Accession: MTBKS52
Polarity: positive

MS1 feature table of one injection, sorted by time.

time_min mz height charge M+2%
17.69 627.562 3.7e1 - -
17.69 774.739 3.0e1 - -
17.69 782.755 1.6e1 - -
17.69 513.525 1.4e1 - -
17.70 720.694 5.3e1 - -
17.70 751.533 3.8e1 - -
17.70 510.512 3.7e1 - -
17.70 518.467 2.9e1 - -
17.70 543.471 2.6e1 - -
17.70 495.465 1.9e1 - -
17.70 462.401 1.2e1 - -
17.71 696.668 4.9e1 - -
17.71 575.533 4.8e1 - -
17.71 522.499 4.6e1 - -
17.71 535.498 4.2e1 - -
17.71 585.508 3.4e1 - -
17.71 725.675 3.1e1 - -
17.71 570.591 2.9e1 - -
17.71 558.496 2.6e1 - -
17.71 519.471 2.5e1 - -
17.71 780.743 1.9e1 - -
17.71 833.671 1.7e1 - -
17.72 574.539 5.3e1 - -
17.72 691.678 5.3e1 - -
17.72 539.531 4.5e1 - -
17.72 572.501 4.3e1 - -
17.72 701.647 4.1e1 - -
17.72 528.547 2.5e1 - -
17.72 509.491 2.2e1 - -
17.72 751.717 2.0e1 - -
17.72 516.454 1.6e1 - -
17.72 549.512 4.6e1 - -
17.72 534.508 4.3e1 - -
17.72 512.523 3.3e1 - -
17.72 429.325 2.4e1 - -
17.72 696.488 2.2e1 - -
17.73 560.520 5.0e1 - -
17.73 553.546 4.7e1 - -
17.73 716.695 4.1e1 - -
17.73 546.502 3.8e1 - -
17.73 519.462 2.8e1 - -
17.73 413.275 2.7e1 - -
17.73 440.369 2.4e1 - -
17.73 530.467 2.1e1 - -
17.73 438.390 2.1e1 - -
17.74 547.501 4.0e1 - -
17.74 694.500 3.2e1 - -
17.74 625.553 3.0e1 - -
17.74 528.427 2.1e1 - -
17.74 847.675 1.8e1 - -
17.74 380.339 1.8e1 - -
17.74 366.323 1.4e1 - -
17.74 451.397 1.3e1 - -
17.75 715.663 4.3e1 - -
17.75 526.542 3.8e1 - -
17.75 663.465 3.5e1 - -
17.75 522.508 3.4e1 - -
17.75 525.528 3.1e1 - -
17.75 746.750 2.9e1 - -
17.75 503.427 2.1e1 - -
17.75 304.982 1.9e1 - -
17.75 147.939 1.6e1 - -
17.75 322.297 1.4e1 - -
17.75 755.709 1.3e1 - -
17.76 629.573 5.2e1 - -
17.76 524.527 4.4e1 - -
17.76 718.723 3.9e1 - -
17.76 545.481 3.6e1 - -
17.76 510.501 3.3e1 - -
17.76 521.477 3.3e1 - -
17.76 520.484 3.2e1 - -
17.76 557.481 2.9e1 - -
17.76 541.549 2.8e1 - -
17.76 399.313 2.5e1 - -
17.76 217.108 2.2e1 - -
17.76 556.476 1.9e1 - -
17.76 527.443 1.8e1 - -
17.76 261.137 1.5e1 - -
17.77 669.623 5.1e1 - -
17.77 587.517 4.3e1 - -
17.77 667.610 4.3e1 - -
17.77 357.268 3.1e1 - -
17.77 555.458 1.8e1 - -
17.77 341.275 1.8e1 - -
17.78 689.670 4.6e1 - -
17.78 600.542 4.3e1 - -
17.78 730.706 3.5e1 - -
17.78 508.488 3.4e1 - -
17.78 656.615 4.5e1 - -
17.78 684.623 4.3e1 - -
17.78 655.588 3.5e1 - -
17.78 496.484 3.2e1 - -
17.78 570.488 2.7e1 - -
17.78 492.460 1.7e1 - -
17.80 598.640 2.1e1 - -
17.81 566.731 4.9e1 - -
17.81 482.832 4.1e1 - -
17.82 718.579 1.8e1 - -
17.83 272.894 5.3e1 - -
17.83 224.993 3.6e1 - -
